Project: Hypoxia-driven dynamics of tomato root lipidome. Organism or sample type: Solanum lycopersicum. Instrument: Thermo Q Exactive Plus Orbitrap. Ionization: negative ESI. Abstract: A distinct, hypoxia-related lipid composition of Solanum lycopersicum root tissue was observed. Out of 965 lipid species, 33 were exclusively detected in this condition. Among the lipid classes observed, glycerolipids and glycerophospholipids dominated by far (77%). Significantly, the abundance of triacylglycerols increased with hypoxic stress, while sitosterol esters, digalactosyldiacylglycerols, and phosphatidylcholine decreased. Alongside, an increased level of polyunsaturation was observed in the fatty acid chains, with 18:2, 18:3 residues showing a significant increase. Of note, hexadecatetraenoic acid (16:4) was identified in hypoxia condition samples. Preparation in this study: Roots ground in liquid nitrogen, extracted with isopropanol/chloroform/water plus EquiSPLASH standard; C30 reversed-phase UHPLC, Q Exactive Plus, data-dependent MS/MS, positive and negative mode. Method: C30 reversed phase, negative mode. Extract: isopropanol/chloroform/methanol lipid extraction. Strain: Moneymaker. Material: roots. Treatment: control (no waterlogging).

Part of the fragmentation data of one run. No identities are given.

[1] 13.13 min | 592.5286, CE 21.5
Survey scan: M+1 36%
strong (>30%): 61.987
medium (5-30%): 71.057 395.389
weak (<5%): 81.918 88.000 173.176 298.239 356.038 432.478

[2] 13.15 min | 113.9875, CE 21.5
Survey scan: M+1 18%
strong (>30%): 68.994 69.998
medium (5-30%): 71.053 71.057 97.930 113.987
weak (<5%): 64.015

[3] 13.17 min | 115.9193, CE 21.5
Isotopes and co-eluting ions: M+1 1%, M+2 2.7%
strong (>30%): 115.919
medium (5-30%): 99.924

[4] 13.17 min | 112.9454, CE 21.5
strong (>30%): 68.994

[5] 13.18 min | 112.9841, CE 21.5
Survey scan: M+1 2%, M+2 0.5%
strong (>30%): 68.994
medium (5-30%): 112.984

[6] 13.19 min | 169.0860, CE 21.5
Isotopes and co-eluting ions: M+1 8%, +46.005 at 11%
strong (>30%): 125.096 169.086
medium (5-30%): 71.055 71.059 75.034

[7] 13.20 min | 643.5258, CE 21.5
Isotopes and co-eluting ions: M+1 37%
strong (>30%): 112.984
medium (5-30%): 68.994

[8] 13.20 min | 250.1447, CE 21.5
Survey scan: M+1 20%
strong (>30%): 250.145
medium (5-30%): 71.058 134.986
weak (<5%): 108.976 111.108 143.815

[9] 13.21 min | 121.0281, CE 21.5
strong (>30%): 121.028
medium (5-30%): 71.056 71.060
weak (<5%): 72.920

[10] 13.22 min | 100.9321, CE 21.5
strong (>30%): 100.932
weak (<5%): 56.949

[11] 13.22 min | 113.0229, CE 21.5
strong (>30%): 68.994

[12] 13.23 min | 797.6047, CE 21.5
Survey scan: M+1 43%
strong (>30%): 288.293 737.583
medium (5-30%): 241.217 466.293
weak (<5%): 81.956 219.066 255.233 257.810 534.263 737.718

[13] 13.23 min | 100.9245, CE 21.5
strong (>30%): 68.892 100.925
medium (5-30%): 68.896

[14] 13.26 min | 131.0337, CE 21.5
strong (>30%): 71.058 87.044 99.924 113.925
medium (5-30%): 71.051 71.054 85.065 131.034

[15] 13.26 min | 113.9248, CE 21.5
strong (>30%): 68.994 69.998 113.925
medium (5-30%): 70.052 70.056 97.930
weak (<5%): 59.048 79.060

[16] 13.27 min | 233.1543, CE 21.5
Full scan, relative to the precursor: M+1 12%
strong (>30%): 233.154
medium (5-30%): 70.063
weak (<5%): 53.028 70.067 188.943

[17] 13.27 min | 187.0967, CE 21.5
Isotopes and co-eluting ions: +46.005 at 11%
strong (>30%): 125.096 187.097
medium (5-30%): 70.999 142.897 143.898 158.892 159.893
weak (<5%): 97.098 101.896

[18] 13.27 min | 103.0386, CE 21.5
strong (>30%): 57.033 103.039
medium (5-30%): 59.049 100.924

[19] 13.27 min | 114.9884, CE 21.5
strong (>30%): 68.994 99.924
medium (5-30%): 97.930
weak (<5%): 79.000 114.989

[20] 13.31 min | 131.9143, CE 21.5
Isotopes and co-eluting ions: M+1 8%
strong (>30%): 115.919
medium (5-30%): 99.924 100.932

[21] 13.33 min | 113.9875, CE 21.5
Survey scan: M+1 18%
strong (>30%): 68.994 69.998
medium (5-30%): 97.930 113.988
weak (<5%): 51.898 111.131

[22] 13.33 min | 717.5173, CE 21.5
strong (>30%): 255.232 279.234 280.236 281.239 391.227 671.464 717.519
medium (5-30%): 71.055 256.237 282.243

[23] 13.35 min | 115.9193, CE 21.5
strong (>30%): 115.919
medium (5-30%): 99.924

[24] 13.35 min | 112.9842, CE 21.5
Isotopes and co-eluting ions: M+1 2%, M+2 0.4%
strong (>30%): 68.994
medium (5-30%): 112.984

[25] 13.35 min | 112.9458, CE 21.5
strong (>30%): 68.994

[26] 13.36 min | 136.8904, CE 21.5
strong (>30%): 136.890
medium (5-30%): 71.053 71.057 93.033 93.044
weak (<5%): 68.070 90.923

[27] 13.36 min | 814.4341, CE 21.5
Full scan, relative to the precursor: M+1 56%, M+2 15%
strong (>30%): 814.431
medium (5-30%): 71.056 71.060 196.894 279.234 754.387 754.523 796.420
weak (<5%): 635.735 712.495

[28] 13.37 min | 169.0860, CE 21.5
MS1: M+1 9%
strong (>30%): 125.096 169.086
medium (5-30%): 71.049 88.923

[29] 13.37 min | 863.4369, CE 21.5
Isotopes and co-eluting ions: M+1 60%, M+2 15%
strong (>30%): 511.209 555.199 579.205 771.427
medium (5-30%): 71.054 71.058 127.836 196.039 509.191 535.211

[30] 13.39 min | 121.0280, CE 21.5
strong (>30%): 121.028
medium (5-30%): 97.268
weak (<5%): 50.724 55.033 93.719

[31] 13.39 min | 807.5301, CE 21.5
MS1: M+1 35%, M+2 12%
strong (>30%): 807.531
medium (5-30%): 71.058
weak (<5%): 61.041 101.943 138.851 140.077 334.249 644.126

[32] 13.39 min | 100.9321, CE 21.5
strong (>30%): 100.932
medium (5-30%): 71.046
weak (<5%): 71.049

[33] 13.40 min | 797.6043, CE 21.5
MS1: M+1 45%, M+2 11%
strong (>30%): 288.293 737.583
medium (5-30%): 81.956 241.217 466.294

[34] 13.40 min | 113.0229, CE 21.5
strong (>30%): 68.994

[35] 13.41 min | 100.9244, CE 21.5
strong (>30%): 100.925
medium (5-30%): 71.055 71.059
weak (<5%): 71.046 80.038

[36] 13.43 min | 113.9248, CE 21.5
strong (>30%): 68.994 69.998 113.925
medium (5-30%): 97.930

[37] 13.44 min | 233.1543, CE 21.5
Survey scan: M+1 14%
strong (>30%): 233.154
medium (5-30%): 70.064
weak (<5%): 72.050 83.049 92.111 188.943

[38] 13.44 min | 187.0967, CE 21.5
strong (>30%): 125.096 187.097
medium (5-30%): 142.897 143.898 158.892 159.893

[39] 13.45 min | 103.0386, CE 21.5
strong (>30%): 57.033 103.038
medium (5-30%): 98.882 100.925

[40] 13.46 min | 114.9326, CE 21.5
strong (>30%): 99.924 114.933
medium (5-30%): 68.994 97.930
weak (<5%): 52.998

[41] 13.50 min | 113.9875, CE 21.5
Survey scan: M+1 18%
strong (>30%): 68.994 69.998
medium (5-30%): 71.053 71.057 97.930 113.987

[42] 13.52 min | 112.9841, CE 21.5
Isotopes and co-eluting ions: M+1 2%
strong (>30%): 68.994
medium (5-30%): 112.984

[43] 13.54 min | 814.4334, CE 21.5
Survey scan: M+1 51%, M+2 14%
strong (>30%): 814.433
medium (5-30%): 71.054 141.959 712.490 754.390 796.418
weak (<5%): 196.894 391.225 671.469 771.388

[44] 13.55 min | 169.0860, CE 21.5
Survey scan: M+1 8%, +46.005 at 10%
strong (>30%): 125.096 169.086
medium (5-30%): 97.264 97.270 99.234

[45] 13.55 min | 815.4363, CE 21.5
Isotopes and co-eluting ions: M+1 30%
strong (>30%): 815.436
medium (5-30%): 141.959 279.233 755.391 797.426
weak (<5%): 152.995 219.031 219.049 391.225 783.500

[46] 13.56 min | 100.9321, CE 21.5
strong (>30%): 100.932
weak (<5%): 53.931 72.063

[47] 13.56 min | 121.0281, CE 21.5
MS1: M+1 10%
strong (>30%): 121.028
medium (5-30%): 97.267
weak (<5%): 58.067 67.064 68.330

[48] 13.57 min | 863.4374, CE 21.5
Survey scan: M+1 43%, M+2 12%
strong (>30%): 511.212 555.201 579.201 771.425
medium (5-30%): 71.055 288.976 453.278 509.191 527.203 535.208

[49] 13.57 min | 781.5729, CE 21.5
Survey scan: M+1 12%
strong (>30%): 288.292 781.570
medium (5-30%): 64.064 133.932 216.061 241.217 279.235 431.228

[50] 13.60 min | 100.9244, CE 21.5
strong (>30%): 99.924 100.932
medium (5-30%): 100.925
weak (<5%): 100.903 101.022

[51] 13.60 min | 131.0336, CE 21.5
strong (>30%): 87.044 99.924 113.925
medium (5-30%): 59.012

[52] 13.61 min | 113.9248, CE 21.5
strong (>30%): 68.994 69.998 113.925
medium (5-30%): 97.930

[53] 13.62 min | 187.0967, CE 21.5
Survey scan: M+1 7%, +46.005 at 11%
strong (>30%): 125.096 187.097
medium (5-30%): 53.899 71.055 71.058 80.910 142.897 143.897 158.892 159.893

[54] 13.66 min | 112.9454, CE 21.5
strong (>30%): 68.994

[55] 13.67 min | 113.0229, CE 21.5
strong (>30%): 68.994

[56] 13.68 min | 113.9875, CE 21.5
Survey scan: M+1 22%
strong (>30%): 68.994 69.998
medium (5-30%): 71.053 71.056 97.930 113.988
weak (<5%): 59.049 95.930

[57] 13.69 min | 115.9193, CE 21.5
strong (>30%): 115.919
medium (5-30%): 99.924

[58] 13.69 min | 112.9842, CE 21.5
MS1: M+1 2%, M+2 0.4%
strong (>30%): 68.994
medium (5-30%): 112.984

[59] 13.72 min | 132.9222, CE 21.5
strong (>30%): 115.919
medium (5-30%): 100.932 132.922
weak (<5%): 116.920

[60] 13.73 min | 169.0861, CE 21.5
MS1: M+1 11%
strong (>30%): 71.054 125.096 169.086
medium (5-30%): 71.049 125.060 141.014
